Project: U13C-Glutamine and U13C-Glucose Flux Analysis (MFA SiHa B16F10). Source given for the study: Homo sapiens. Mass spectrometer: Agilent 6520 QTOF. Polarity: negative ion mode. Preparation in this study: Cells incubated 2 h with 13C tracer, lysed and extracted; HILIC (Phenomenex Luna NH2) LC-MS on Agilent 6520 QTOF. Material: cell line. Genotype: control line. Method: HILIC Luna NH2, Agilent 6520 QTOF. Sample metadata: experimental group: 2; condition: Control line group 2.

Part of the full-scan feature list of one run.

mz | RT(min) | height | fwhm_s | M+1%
366.116 | 5.13 | 2.3e3 | 56 | -
329.111 | 5.13 | 1.8e3 | 4 | -
301.144 | 5.13 | 1.6e3 | 7 | -
441.137 | 5.13 | 1.6e3 | 27 | -
715.512 | 5.13 | 1.0e3 | 40 | -
819.580 | 5.15 | 2.7e3 | 45 | -
492.193 | 5.15 | 2.3e3 | 23 | -
287.104 | 5.15 | 1.5e3 | 20 | -
824.574 | 5.15 | 1.2e3 | 24 | -
874.609 | 5.15 | 1.0e3 | 24 | -
193.055 | 5.17 | 3.3e3 | 212 | -
535.218 | 5.17 | 2.4e3 | 45 | -
336.124 | 5.17 | 1.8e3 | 25 | -
242.014 | 5.17 | 1.5e3 | 17 | -
368.142 | 5.17 | 1.1e3 | 6 | -
483.198 | 5.18 | 1.7e3 | 10 | -
377.047 | 5.18 | 1.2e3 | 9 | -
159.095 | 5.18 | 1.2e3 | 11 | -
388.163 | 5.20 | 2.7e3 | 33 | -
246.075 | 5.20 | 2.4e3 | 40 | -
360.116 | 5.20 | 2.0e3 | 19 | -
901.586 | 5.20 | 1.3e3 | 30 | 54
291.101 | 5.20 | 1.2e3 | 40 | -
165.191 | 5.20 | 1.2e3 | 17 | -
150.040 | 5.22 | 3.4e3 | 51 | -
205.086 | 5.22 | 2.0e3 | 34 | -
389.303 | 5.22 | 1.8e3 | 15 | -
282.035 | 5.22 | 1.1e3 | 9 | -
357.152 | 5.22 | 1.0e3 | 9 | -
323.107 | 5.23 | 3.2e3 | 47 | -
867.583 | 5.23 | 2.4e3 | 58 | 69
714.506 | 5.23 | 2.4e3 | 32 | -
417.072 | 5.23 | 1.5e3 | 15 | -
130.191 | 5.23 | 1.4e3 | 26 | -
401.106 | 5.23 | 1.1e3 | 19 | -
843.588 | 5.23 | 1.0e3 | 70 | -
391.147 | 5.25 | 2.9e3 | 38 | -
329.186 | 5.25 | 2.4e3 | 17 | -
283.031 | 5.25 | 1.8e3 | 49 | -
821.577 | 5.25 | 1.2e3 | 8 | -
399.113 | 5.25 | 1.0e3 | 39 | -
429.158 | 5.27 | 3.2e3 | 25 | 35
424.184 | 5.27 | 2.9e3 | 41 | -
374.130 | 5.27 | 2.9e3 | 26 | -
481.077 | 5.27 | 1.1e3 | 27 | -
367.106 | 5.28 | 3.5e3 | 37 | -
641.209 | 5.28 | 2.1e3 | 20 | 34
533.184 | 5.28 | 1.4e3 | 20 | -
825.584 | 5.28 | 1.3e3 | 44 | -
310.136 | 5.30 | 3.5e3 | 13 | -
329.107 | 5.30 | 2.3e3 | 13 | -
360.119 | 5.30 | 1.9e3 | 17 | 34
299.072 | 5.30 | 1.7e3 | 22 | -
233.092 | 5.32 | 3.5e3 | 26 | -
463.195 | 5.32 | 3.1e3 | 34 | -
317.125 | 5.32 | 3.0e3 | 25 | -
661.267 | 5.32 | 2.8e3 | 63 | -
142.066 | 5.32 | 2.1e3 | 32 | -
217.031 | 5.32 | 1.9e3 | 64 | -
375.142 | 5.32 | 1.4e3 | 21 | -
740.520 | 5.32 | 1.1e3 | 51 | -
256.237 | 5.32 | 1.0e3 | 4 | -
479.168 | 5.32 | 1.0e3 | 5 | -
483.208 | 5.33 | 2.0e3 | 16 | -
159.096 | 5.33 | 1.5e3 | 30 | -
282.041 | 5.33 | 1.3e3 | 21 | -
226.068 | 5.33 | 1.0e3 | 35 | -
407.164 | 5.35 | 2.6e3 | 29 | -
318.111 | 5.35 | 2.4e3 | 7 | -
441.134 | 5.35 | 1.2e3 | 7 | -
171.102 | 5.37 | 2.5e3 | 53 | -
415.155 | 5.37 | 2.4e3 | 41 | -
422.178 | 5.37 | 1.8e3 | 43 | 29
336.121 | 5.37 | 1.5e3 | 18 | -
346.130 | 5.37 | 1.4e3 | 14 | -
356.135 | 5.38 | 2.4e3 | 19 | -
287.102 | 5.38 | 1.4e3 | 33 | -
243.076 | 5.38 | 1.2e3 | 8 | -
300.085 | 5.38 | 1.1e3 | 15 | -
230.137 | 5.40 | 2.1e3 | 44 | -
241.038 | 5.40 | 1.2e3 | 7 | -
177.041 | 5.42 | 1.5e3 | 54 | -
248.072 | 5.42 | 1.4e3 | 21 | -
330.107 | 5.42 | 1.1e3 | 32 | -
386.157 | 5.43 | 2.0e3 | 49 | -
125.023 | 5.43 | 1.8e3 | 59 | -
282.038 | 5.43 | 1.0e3 | 11 | -
662.247 | 5.47 | 1.2e3 | 9 | -
146.029 | 5.47 | 1.2e3 | 12 | -
479.174 | 5.47 | 1.0e3 | 24 | -
726.525 | 5.48 | 1.4e3 | 48 | -
389.301 | 5.48 | 1.1e3 | 5 | -
824.580 | 5.50 | 2.1e3 | 41 | -
341.119 | 5.52 | 1.5e3 | 5 | -
255.124 | 5.52 | 1.2e3 | 13 | -
246.077 | 5.53 | 1.5e3 | 10 | -
599.228 | 5.55 | 2.2e3 | 6 | -
294.111 | 5.55 | 1.3e3 | 20 | -
842.588 | 5.57 | 1.6e3 | 44 | -
299.074 | 5.57 | 1.0e3 | 10 | -
502.200 | 5.58 | 3.1e3 | 54 | -
408.158 | 5.58 | 1.7e3 | 43 | -
470.225 | 5.58 | 1.7e3 | 45 | -
567.225 | 5.58 | 1.2e3 | 53 | -
205.083 | 5.58 | 1.2e3 | 11 | -
360.117 | 5.60 | 1.9e3 | 24 | -
212.081 | 5.60 | 1.3e3 | 23 | -
850.595 | 5.62 | 2.1e3 | 87 | 59
468.154 | 5.62 | 1.7e3 | 19 | -
376.174 | 5.62 | 1.6e3 | 35 | 39
235.182 | 5.63 | 1.4e3 | 23 | -
845.592 | 5.63 | 1.3e3 | 48 | -
299.070 | 5.63 | 1.1e3 | 14 | -
359.119 | 5.65 | 3.5e3 | 48 | -
350.091 | 5.65 | 1.5e3 | 24 | -
152.044 | 5.65 | 1.2e3 | 16 | -
188.034 | 5.65 | 1.2e3 | 11 | -
141.016 | 5.70 | 2.5e3 | 205 | -
465.171 | 5.70 | 2.2e3 | 47 | -
289.054 | 5.70 | 1.5e3 | 8 | -
483.209 | 5.70 | 1.2e3 | 19 | -
294.115 | 5.70 | 1.1e3 | 14 | -
389.309 | 5.70 | 1.1e3 | 16 | -
221.049 | 5.72 | 3.1e3 | 12 | -
239.022 | 5.73 | 2.3e3 | 49 | -
778.567 | 5.73 | 1.4e3 | 9 | -
468.160 | 5.75 | 1.7e3 | 10 | -
345.127 | 5.75 | 1.6e3 | 8 | -
331.119 | 5.75 | 1.4e3 | 31 | -
564.214 | 5.77 | 2.6e3 | 55 | 35
329.104 | 5.77 | 2.6e3 | 19 | -
233.089 | 5.77 | 1.8e3 | 9 | -
177.041 | 5.78 | 1.6e3 | 36 | -
868.594 | 5.78 | 1.2e3 | 17 | -
375.141 | 5.78 | 1.1e3 | 5 | -
173.118 | 5.80 | 1.0e3 | 9 | -
826.591 | 5.82 | 3.0e3 | 57 | -
468.157 | 5.82 | 1.9e3 | 32 | -
329.191 | 5.82 | 1.5e3 | 20 | -
407.153 | 5.82 | 1.2e3 | 13 | -
751.538 | 5.83 | 3.4e3 | 73 | -
261.060 | 5.83 | 1.4e3 | 58 | -
807.579 | 5.83 | 1.3e3 | 55 | 56
829.593 | 5.83 | 1.3e3 | 50 | -
413.166 | 5.85 | 1.1e3 | 4 | -
241.077 | 5.85 | 1.1e3 | 15 | -
256.097 | 5.87 | 2.1e3 | 9 | -
479.174 | 5.88 | 1.1e3 | 14 | 40
662.236 | 5.90 | 1.9e3 | 51 | -
806.566 | 5.90 | 1.0e3 | 33 | -
828.593 | 5.92 | 1.6e3 | 94 | -
272.100 | 5.92 | 1.4e3 | 63 | -
436.159 | 5.93 | 1.8e3 | 31 | -
484.222 | 5.93 | 1.3e3 | 44 | -
294.107 | 5.93 | 1.2e3 | 20 | -
416.145 | 5.95 | 3.6e3 | 60 | -
546.132 | 5.95 | 1.4e3 | 47 | -
225.072 | 5.95 | 1.3e3 | 7 | -
774.546 | 5.97 | 3.1e3 | 56 | -
776.570 | 5.97 | 2.1e3 | 55 | -
827.601 | 5.97 | 1.7e3 | 108 | -
752.539 | 5.98 | 2.2e3 | 57 | -
852.608 | 6.00 | 3.5e3 | 48 | -
804.576 | 6.00 | 1.9e3 | 69 | -
855.609 | 6.02 | 1.4e3 | 43 | 61
436.158 | 6.02 | 1.4e3 | 34 | -
223.045 | 6.02 | 1.0e3 | 10 | -
232.923 | 6.03 | 1.0e3 | 9 | -
853.609 | 6.07 | 2.1e3 | 48 | -
181.066 | 6.07 | 1.3e3 | 7 | -
345.086 | 6.08 | 2.7e3 | 51 | -
149.052 | 6.08 | 1.2e3 | 44 | -
375.143 | 6.08 | 1.2e3 | 5 | -
125.015 | 6.08 | 1.1e3 | 6 | -
831.593 | 6.08 | 1.0e3 | 57 | -
217.027 | 6.10 | 1.5e3 | 56 | -
350.149 | 6.10 | 1.3e3 | 13 | -
329.094 | 6.10 | 1.2e3 | 7 | -
777.566 | 6.12 | 1.6e3 | 55 | -
868.604 | 6.12 | 1.2e3 | 34 | -
830.593 | 6.13 | 1.5e3 | 55 | -
805.579 | 6.13 | 1.1e3 | 60 | -
212.080 | 6.15 | 1.1e3 | 12 | -
333.094 | 6.17 | 3.3e3 | 33 | -
345.137 | 6.17 | 1.7e3 | 9 | -
878.616 | 6.17 | 1.1e3 | 45 | 66
344.123 | 6.18 | 1.8e3 | 10 | -
778.559 | 6.18 | 1.5e3 | 34 | -
355.096 | 6.22 | 1.8e3 | 43 | -
854.601 | 6.23 | 1.5e3 | 18 | -
209.068 | 6.23 | 1.1e3 | 19 | -
146.080 | 6.25 | 1.2e3 | 84 | -
387.172 | 6.27 | 1.7e3 | 10 | -
375.135 | 6.27 | 1.5e3 | 55 | -
599.314 | 6.28 | 2.0e3 | 60 | 49
334.134 | 6.28 | 1.7e3 | 32 | -
428.108 | 6.28 | 1.3e3 | 32 | -
208.070 | 6.30 | 2.2e3 | 235 | -
802.591 | 6.30 | 1.2e3 | 44 | -
392.291 | 6.30 | 1.1e3 | 30 | -
